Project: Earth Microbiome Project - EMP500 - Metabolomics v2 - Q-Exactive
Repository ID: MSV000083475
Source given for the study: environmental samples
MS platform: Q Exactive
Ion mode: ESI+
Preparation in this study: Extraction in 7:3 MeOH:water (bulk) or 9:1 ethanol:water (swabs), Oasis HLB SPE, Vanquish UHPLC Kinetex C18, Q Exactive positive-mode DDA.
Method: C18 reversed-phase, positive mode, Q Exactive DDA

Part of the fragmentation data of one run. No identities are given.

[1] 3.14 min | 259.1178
69.0338 = 6.68
86.0964 = 100.00
146.1174 = 42.50

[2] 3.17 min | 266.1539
61.8993 = 1.12
63.0032 = 1.07
74.9735 = 1.15
82.9904 = 1.20
150.0771 = 1.57
183.1471 = 1.15
215.2702 = 1.01
221.9652 = 1.16
248.1434 = 1.67
266.1537 = 100.00

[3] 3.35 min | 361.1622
70.0653 = 16.63
86.0962 = 11.00
261.1089 = 63.77
273.1252 = 7.12
361.1607 = 100.00

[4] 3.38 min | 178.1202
58.0656 = 20.20
91.0542 = 11.80
119.0489 = 51.03
121.9123 = 4.21
178.1220 = 100.00

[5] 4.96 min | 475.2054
62.9821 = 65.67
85.8824 = 5.01
457.1954 = 18.73
475.2065 = 100.00

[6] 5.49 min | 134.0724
91.0542 = 31.76
105.0698 = 33.20
119.0491 = 100.00
134.0724 = 51.17

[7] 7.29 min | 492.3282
95.0854 = 9.10
121.1011 = 11.91
149.1324 = 8.47
156.1768 = 8.41
163.1484 = 15.42
164.0166 = 23.01
172.9429 = 14.65
179.1906 = 8.44
190.9533 = 16.78
492.3291 = 100.00

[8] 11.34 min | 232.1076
83.0604 = 37.16
107.0601 = 8.10
110.0712 = 100.00
137.8238 = 4.25
148.0874 = 8.64
150.0662 = 61.43
232.1052 = 57.86

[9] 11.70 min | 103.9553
62.9294 = 100.00

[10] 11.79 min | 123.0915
72.9373 = 0.98
82.0651 = 2.64
90.9472 = 0.76
123.0914 = 100.00

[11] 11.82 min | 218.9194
82.9450 = 100.00
88.0994 = 4.17
90.9769 = 25.63
91.9765 = 4.19
172.7975 = 4.80

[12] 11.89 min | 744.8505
64.9778 = 37.89
90.9763 = 4.75
113.1366 = 4.37
200.9519 = 100.00
265.7517 = 4.34
336.9277 = 24.12
404.9170 = 6.32

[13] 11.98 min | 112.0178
70.9420 = 100.00
88.0042 = 6.10
88.9523 = 72.66
89.0019 = 85.01
95.0603 = 5.00
98.0071 = 38.87
106.9628 = 22.50

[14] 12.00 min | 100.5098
57.9352 = 18.21
58.9609 = 13.89
59.0608 = 11.76
59.9306 = 100.00
72.9373 = 56.69
75.9455 = 7.90
89.0019 = 66.21
90.9476 = 48.14
93.9558 = 11.24
98.0071 = 36.16

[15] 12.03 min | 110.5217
72.9373 = 4.53
77.9988 = 20.97
87.0040 = 100.00
88.0041 = 19.21
90.9476 = 4.97
96.0092 = 5.12
97.0094 = 6.71

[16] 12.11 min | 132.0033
62.9294 = 15.61
72.9374 = 100.00
88.0042 = 27.93
90.9032 = 15.95
90.9477 = 77.15
97.0094 = 14.75
99.0032 = 18.68
108.9582 = 24.82
113.9636 = 69.82
122.0191 = 38.26

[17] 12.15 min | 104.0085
58.0656 = 4.26
60.9869 = 5.04
62.9294 = 26.12
78.9972 = 14.10
97.0076 = 100.00
99.0031 = 7.92
